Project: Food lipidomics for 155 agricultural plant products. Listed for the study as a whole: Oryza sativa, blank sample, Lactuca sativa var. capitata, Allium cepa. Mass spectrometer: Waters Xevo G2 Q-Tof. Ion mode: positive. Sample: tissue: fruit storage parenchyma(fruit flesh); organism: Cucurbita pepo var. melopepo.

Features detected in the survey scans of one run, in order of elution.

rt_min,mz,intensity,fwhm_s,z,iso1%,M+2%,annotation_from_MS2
7.48,748.678,8.5e3,6,1,51,-,
7.50,878.722,1.5e4,5,1,51,19,
7.51,840.707,1.2e4,6,1,59,24,TG 50:6; C53H90O6 [M+NH4]+
7.51,427.380,2.1e3,25,-,-,-,
7.53,840.704,1.1e4,6,1,61,24,TG 50:6; C53H90O6 [M+NH4]+
7.53,698.663,6.4e3,7,1,55,-,
7.53,736.678,3.0e3,6,1,49,-,
7.54,881.737,2.2e3,6,1,46,-,
7.55,419.315,4.7e3,18,-,-,-,
7.57,704.628,4.1e3,6,-,-,-,
7.57,190.959,1.9e3,82,-,-,-,
7.59,866.720,3.1e4,6,1,55,18,TG 52:7; C55H92O6 [M+NH4]+
7.59,724.677,2.0e3,4,-,-,-,
7.64,921.311,2.7e3,5,1,91,59,
7.67,892.736,1.2e6,7,1,60,19,TG 54:8; C57H94O6 [M+NH4]+
7.67,933.762,5.5e4,7,1,71,25,C59H101N2O6+
7.67,897.693,1.7e4,9,1,49,-,
7.67,914.776,1.1e4,7,1,48,-,
7.67,913.666,9.0e3,9,1,64,-,
7.67,906.750,7.5e3,8,1,67,25,
7.67,920.766,6.1e3,9,1,53,-,
7.67,962.780,3.5e3,7,-,-,-,
7.70,1008.819,5.8e3,8,-,-,-,
7.72,854.720,3.2e4,7,1,57,21,TG 51:6; C54H92O6 [M+NH4]+
7.76,704.632,1.1e4,8,1,61,-,
7.76,750.695,7.2e3,7,-,-,-,
7.79,918.775,1.0e4,6,-,-,-,
7.79,880.737,8.7e3,6,1,63,-,
7.79,922.753,3.0e3,5,-,-,-,
7.79,1115.881,2.2e3,8,-,-,-,
7.79,778.700,2.1e3,14,1,39,-,
7.81,916.794,1.9e4,6,1,65,-,
7.81,842.721,1.7e4,6,1,57,18,C53H96NO6+
7.81,1082.912,1.5e4,6,1,68,-,
7.83,766.690,6.5e3,9,1,49,20,
7.83,1104.898,3.3e3,6,-,-,-,
7.85,754.689,3.9e3,15,-,-,-,
7.85,1065.865,2.0e3,8,-,-,-,
7.88,889.665,8.4e3,8,1,73,-,
7.90,873.693,1.8e4,10,1,59,17,
7.90,984.818,6.8e3,10,-,-,-,
7.90,924.775,2.2e3,10,-,-,-,
7.90,986.821,2.1e3,8,-,-,-,
7.93,868.735,1.7e6,7,1,58,18,TG 52:6; C55H94O6 [M+NH4]+
7.93,909.762,7.2e4,8,1,67,23,C57H101N2O6+
7.93,938.782,4.2e3,8,1,61,-,
7.93,959.608,3.7e3,8,-,-,-,
7.96,894.751,3.9e5,7,1,62,22,
7.96,935.779,1.5e4,7,1,63,-,
7.99,536.436,4.6e3,16,1,48,13,
7.99,915.674,3.6e3,8,1,77,-,
7.99,792.699,3.1e3,15,1,67,-,
8.02,856.733,1.8e4,6,1,63,23,C54H98NO6+
8.02,830.722,2.8e3,6,-,-,-,
8.02,900.713,2.8e3,9,-,-,-,
8.04,818.718,6.0e3,8,1,60,-,
8.04,780.703,5.8e3,13,1,56,30,
8.04,994.325,2.3e3,6,-,-,-,
8.06,880.714,9.7e3,5,1,56,-,
8.07,920.768,1.3e4,5,1,85,30,C59H102NO6+
8.09,706.650,5.2e3,12,1,58,-,
8.09,419.309,2.3e3,10,-,-,-,
8.11,766.647,3.0e4,5,1,58,-,
8.11,844.736,2.3e4,5,1,59,-,TG 50:4; C53H94O6 [M+NH4]+
8.11,806.718,5.8e3,11,-,-,-,
8.11,855.516,3.0e3,6,1,67,103,
8.11,768.631,2.2e3,8,-,-,-,
8.12,882.750,1.4e4,7,1,48,-,C56H100NO6+
8.12,942.803,5.7e3,7,1,54,-,
8.15,768.708,6.9e3,7,1,62,-,
8.18,876.710,8.7e3,9,1,25,-,
8.18,884.766,7.6e3,10,-,-,-,
8.20,870.751,1.2e6,7,1,59,18,
8.20,911.778,5.4e4,7,1,62,20,C57H103N2O6+
8.20,986.834,5.6e3,9,1,74,-,
8.20,871.071,4.1e3,6,-,-,-,
8.20,940.794,3.6e3,9,1,67,-,
8.23,891.679,7.8e3,10,1,57,23,
8.23,1110.935,2.0e3,4,1,101,-,
8.25,898.773,3.2e4,13,-,-,-,
8.25,1092.891,3.5e3,5,1,67,-,
8.27,794.719,1.1e4,12,1,54,19,TG 46:1; C49H92O6 [M+NH4]+
8.27,944.819,7.6e3,9,1,63,-,
8.27,832.735,7.1e3,8,1,40,13,
8.30,858.749,6.1e3,7,1,46,-,
8.32,782.720,8.6e3,12,-,-,-,
8.34,910.788,2.5e3,11,-,-,-,
8.34,917.694,4.8e3,7,1,53,-,
8.36,896.767,1.3e5,13,1,66,-,TG 54:6; C57H98O6 [M+NH4]+
8.36,937.793,8.6e3,7,1,69,19,
8.36,901.722,8.2e3,9,1,54,15,
8.36,899.778,7.7e3,14,-,-,-,
8.36,783.723,5.4e3,11,1,26,-,
8.38,820.736,1.1e4,12,1,62,22,TG 48:2; C51H94O6 [M+NH4]+
8.40,922.783,1.7e4,7,1,67,-,C59H104NO6+
8.42,808.735,1.2e4,15,1,57,24,
8.42,682.647,7.3e3,10,1,60,18,
8.44,884.766,7.9e3,6,1,82,-,
8.44,1069.360,1.9e3,7,-,-,-,
8.46,867.676,2.5e3,8,-,-,-,
8.48,846.751,1.3e5,8,1,63,21,TG 50:3; C53H96O6 [M+NH4]+
8.48,887.781,8.5e3,7,1,65,19,
8.48,851.707,6.0e3,8,1,48,21,
8.48,861.764,2.0e3,12,-,-,-,
8.50,872.767,3.1e5,8,1,62,22,
8.50,913.794,1.9e4,8,1,61,24,
8.50,942.815,2.9e3,9,-,-,-,
8.52,877.723,1.1e4,8,1,56,20,
8.52,893.701,6.4e3,9,-,-,-,
8.59,834.754,7.4e3,10,1,56,-,
8.59,688.490,2.4e3,29,-,-,-,
8.61,796.737,1.4e4,10,1,58,17,TG 46:0; C49H94O6 [M+NH4]+
8.63,672.628,1.3e4,8,1,50,-,C44H82NO3+
8.63,940.796,3.3e3,12,-,-,-,
8.63,713.659,1.9e3,7,1,57,-,
8.65,939.814,6.1e3,7,1,60,26,
8.65,688.601,4.6e3,10,-,-,-,
8.67,898.784,8.9e4,11,1,61,21,TG 54:5; C57H100O6 [M+NH4]+
8.67,903.738,5.3e3,8,1,64,-,
8.67,919.713,3.1e3,10,1,70,37,
8.70,860.768,3.1e3,10,1,77,-,
8.70,926.813,2.6e3,5,-,-,-,
8.70,149.932,2.1e3,192,-,-,-,
8.71,822.752,1.9e4,10,1,57,-,TG 48:1; C51H96O6 [M+NH4]+
8.73,863.777,2.2e3,12,-,-,-,
8.75,886.784,3.3e3,6,-,-,-,
8.77,853.724,6.7e3,9,1,45,13,
8.77,869.700,1.9e3,10,-,-,-,
8.79,848.767,8.1e4,7,1,58,20,TG 50:2; C53H98O6 [M+NH4]+
8.79,889.794,5.8e3,10,1,62,24,
8.79,965.837,2.0e3,12,1,93,15,
8.84,874.783,4.3e4,11,1,67,24,C55H104NO6+
8.84,924.799,3.9e4,7,1,74,-,TG 56:6; C59H102O6 [M+NH4]+
8.84,810.751,1.1e4,15,1,52,22,C50H100NO6+
8.84,915.814,3.2e3,13,1,71,-,
8.84,879.744,2.6e3,11,-,-,-,
8.90,796.743,2.2e3,9,-,-,-,
8.90,673.592,2.1e3,7,-,-,-,
8.92,836.766,1.0e4,15,1,63,-,C52H102NO6+
8.96,941.831,2.9e3,10,1,75,29,
8.96,905.750,2.9e3,4,1,53,-,
8.97,900.799,3.8e4,10,1,61,24,
8.99,704.633,1.4e4,9,1,49,16,
8.99,409.384,3.2e3,7,1,37,-,
9.02,862.781,6.0e3,10,1,57,-,
9.02,863.774,3.9e3,10,-,-,-,
9.04,678.618,7.4e3,7,1,36,-,
9.04,395.366,2.4e3,10,-,-,-,
9.04,688.484,2.3e3,13,-,-,-,
9.07,690.617,5.2e4,8,1,58,-,
9.07,673.591,5.6e3,6,1,50,-,
9.07,688.493,2.4e3,41,-,-,-,
9.08,824.768,1.8e4,10,1,49,16,
9.08,938.818,3.1e3,7,1,76,-,
9.08,731.647,2.0e3,8,1,65,-,
9.11,719.638,1.9e3,7,-,-,-,
9.14,718.650,3.7e3,14,-,-,-,
9.14,838.770,1.9e3,13,-,-,-,
9.15,926.815,2.8e4,7,1,72,22,C59H108NO6+
9.17,850.783,1.8e4,8,1,65,-,
9.22,675.605,9.1e3,10,1,62,12,
9.22,790.746,4.4e3,9,-,-,-,
9.22,733.658,3.3e3,8,-,-,-,
9.22,719.653,2.6e3,14,-,-,-,
9.23,692.632,8.2e4,9,1,54,13,C47H82NO2+
9.23,397.380,3.4e3,11,-,-,-,
9.25,876.799,2.3e4,10,1,63,26,TG 52:2; C55H102O6 [M+NH4]+
9.25,838.783,5.5e3,17,1,59,20,
9.32,952.831,7.7e4,6,1,69,25,TG 58:6; C61H106O6 [M+NH4]+
9.32,902.816,1.5e4,14,1,64,22,TG 54:3; C57H104O6 [M+NH4]+
9.32,993.859,5.1e3,6,-,-,-,
9.32,973.760,2.7e3,6,1,68,22,
9.34,958.792,3.4e3,5,-,-,-,
9.39,706.648,3.4e3,15,-,-,-,
9.41,419.314,4.8e3,72,-,-,-,
9.41,890.812,2.0e3,13,-,-,-,
9.41,864.800,4.8e3,13,-,-,-,
9.41,940.836,2.9e3,6,1,49,-,
9.42,427.377,2.1e3,55,-,-,-,
9.42,824.768,2.1e3,23,1,57,-,
9.42,796.738,2.2e3,4,1,36,-,
9.43,865.805,3.0e3,12,-,-,-,
9.44,392.287,2.6e3,69,-,-,-,
9.46,928.833,8.5e3,6,1,66,23,
9.48,693.638,6.8e3,8,-,-,-,
9.55,966.848,1.2e4,7,1,66,-,C62H112NO6+
9.58,852.799,6.3e3,8,1,44,12,
9.60,959.812,2.6e3,8,-,-,-,
9.64,954.848,6.1e4,6,1,63,25,TG 58:5; C61H108O6 [M+NH4]+
9.64,878.818,5.3e3,10,1,70,19,
9.64,959.800,4.2e3,3,-,-,-,
9.64,995.874,3.6e3,6,1,84,-,
9.64,975.783,1.9e3,6,1,61,33,
9.67,694.649,1.5e4,8,1,56,14,C47H84NO2+
9.74,866.820,1.9e3,12,-,-,-,
9.75,904.830,9.0e3,9,1,57,-,
9.75,981.873,4.3e3,2,-,-,-,
9.76,866.807,2.0e3,10,1,52,-,
9.76,822.759,2.0e3,3,-,-,-,
9.79,906.841,1.9e3,6,-,-,-,
9.81,980.861,3.2e4,6,1,71,27,TG 60:6; C63H110O6 [M+NH4]+
9.81,985.809,2.7e3,7,-,-,-,
9.82,1021.890,3.3e3,6,1,64,-,
9.90,968.860,9.7e3,6,1,71,-,
9.91,892.827,2.0e3,3,-,-,-,
9.91,688.489,2.2e3,17,-,-,-,
9.95,930.844,1.2e4,6,1,68,21,C59H112NO6+
9.96,956.860,1.3e4,6,1,68,-,TG 58:4; C61H110O6 [M+NH4]+
10.00,822.750,2.0e3,17,-,-,-,
10.04,241.197,2.7e3,2,-,-,-,
10.04,822.754,2.0e3,3,-,-,-,
10.04,190.956,2.2e3,9,-,-,-,
10.05,880.828,2.6e3,9,-,-,-,
10.06,994.877,3.7e3,5,1,87,28,
10.09,881.835,1.9e3,8,1,52,-,
10.13,427.377,2.3e3,7,-,-,-,
10.14,982.873,3.1e4,5,1,65,25,C63H116NO6+
10.14,1023.907,2.9e3,6,-,-,-,
10.14,987.831,2.4e3,5,1,57,-,
10.14,1024.897,2.2e3,5,1,39,13,
10.15,906.841,2.4e3,8,-,-,-,
10.21,944.859,2.5e3,4,1,60,-,
10.23,970.877,2.5e3,4,1,62,34,
10.23,392.289,2.1e3,6,1,37,-,
10.27,933.862,4.4e3,6,1,45,-,
10.28,756.720,2.4e3,4,-,-,-,
10.29,932.859,7.5e3,6,-,-,-,
10.33,392.285,2.7e3,38,1,20,-,
10.33,894.846,2.1e3,12,1,64,-,
10.33,1008.891,6.9e3,5,1,68,29,
10.35,228.195,3.0e3,35,-,-,-,
10.36,149.023,2.0e3,62,-,-,-,
10.37,688.490,2.2e3,10,-,-,-,
10.38,996.882,3.6e3,3,-,-,-,
10.41,996.892,3.5e3,4,1,74,33,
10.42,822.747,2.0e3,5,-,-,-,
10.42,997.878,2.1e3,3,-,-,-,
10.44,427.380,2.6e3,3,-,-,-,
10.45,986.888,2.1e3,1,-,-,-,
10.45,958.875,5.5e3,7,1,72,23,
10.46,984.892,7.6e3,5,1,68,-,
10.47,190.957,1.9e3,19,-,-,-,
10.49,986.898,1.9e3,5,-,-,-,
10.54,822.750,2.2e3,2,-,-,-,
10.55,908.848,2.5e3,3,-,-,-,
10.56,427.376,2.2e3,7,-,-,-,
10.58,149.024,2.4e3,36,-,-,-,
10.58,420.319,2.0e3,18,-,-,-,
10.59,908.863,3.1e3,9,1,54,-,
10.61,392.287,2.6e3,47,-,-,-,
10.62,427.378,2.3e3,6,-,-,-,
10.64,1010.907,6.9e3,6,1,67,27,
10.65,824.769,2.3e3,5,-,-,-,
10.65,935.878,2.1e3,10,-,-,-,
10.67,934.878,2.2e3,10,-,-,-,
10.67,241.205,2.2e3,3,-,-,-,
10.77,960.889,4.6e3,5,-,-,-,
10.77,228.196,2.3e3,12,-,-,-,
10.79,922.876,2.2e3,9,-,-,-,
10.79,961.897,2.6e3,6,1,49,25,
10.82,427.378,2.1e3,8,-,-,-,
10.86,688.491,2.2e3,14,-,-,-,
10.90,427.379,2.2e3,10,-,-,-,
10.90,188.958,2.2e3,7,-,-,-,
10.96,149.931,2.6e3,50,-,-,-,
11.01,147.932,2.4e3,20,-,-,-,
11.10,936.892,2.6e3,13,1,69,-,
11.12,228.196,2.5e3,20,-,-,-,
11.16,962.909,2.0e3,8,-,-,-,
11.19,170.129,3.7e3,148,-,-,-,
11.21,427.379,2.8e3,3,-,-,-,
11.29,427.378,2.4e3,20,-,-,-,
11.30,121.123,2.2e3,19,-,-,-,
11.32,188.960,1.9e3,10,-,-,-,
11.33,149.931,2.2e3,41,-,-,-,
11.37,228.196,3.1e3,29,-,-,-,
11.50,392.288,2.6e3,23,-,-,-,
11.56,241.204,2.3e3,9,2,40,-,
11.59,147.932,2.5e3,52,-,-,-,
11.59,241.201,2.0e3,3,-,-,-,
11.67,392.287,2.8e3,8,-,-,-,
11.69,427.378,3.0e3,24,-,-,-,
11.77,190.958,1.9e3,19,-,-,-,
11.86,420.317,2.1e3,5,-,-,-,
11.87,392.288,2.5e3,13,-,-,-,
11.88,149.024,2.8e3,14,-,-,-,
11.91,427.369,2.0e3,2,-,-,-,
11.92,228.196,2.6e3,41,-,-,-,
11.95,147.933,2.6e3,2,-,-,-,
11.98,147.926,2.0e3,3,-,-,-,
12.04,427.373,2.0e3,2,-,-,-,
12.12,419.314,5.9e3,83,-,-,-,
12.12,121.123,3.0e3,50,-,-,-,
12.15,688.491,2.0e3,14,-,-,-,
12.27,392.286,2.9e3,22,-,-,-,
12.32,427.378,2.6e3,17,-,-,-,
12.48,427.378,2.0e3,6,1,38,-,
12.49,149.024,2.0e3,30,-,-,-,
12.55,228.196,2.4e3,19,-,-,-,
12.55,392.286,2.9e3,16,-,-,-,
12.55,427.378,2.1e3,5,-,-,-,
12.57,170.129,3.2e3,13,-,-,-,
12.57,190.958,2.2e3,6,-,-,-,
12.58,392.287,2.5e3,8,-,-,-,
12.59,241.202,2.0e3,9,-,-,-,
12.62,419.315,3.8e3,11,1,25,-,
12.64,427.377,2.0e3,4,-,-,-,
12.65,149.931,2.5e3,55,-,-,-,
12.68,392.289,2.0e3,7,-,-,-,
12.74,149.931,2.1e3,34,-,-,-,
12.83,228.196,2.3e3,8,-,-,-,
12.92,188.958,2.1e3,35,-,-,-,
13.33,103.956,2.0e3,6,-,-,-,
13.40,146.981,5.4e3,40,-,-,-,
13.44,144.983,1.1e4,44,-,-,-,
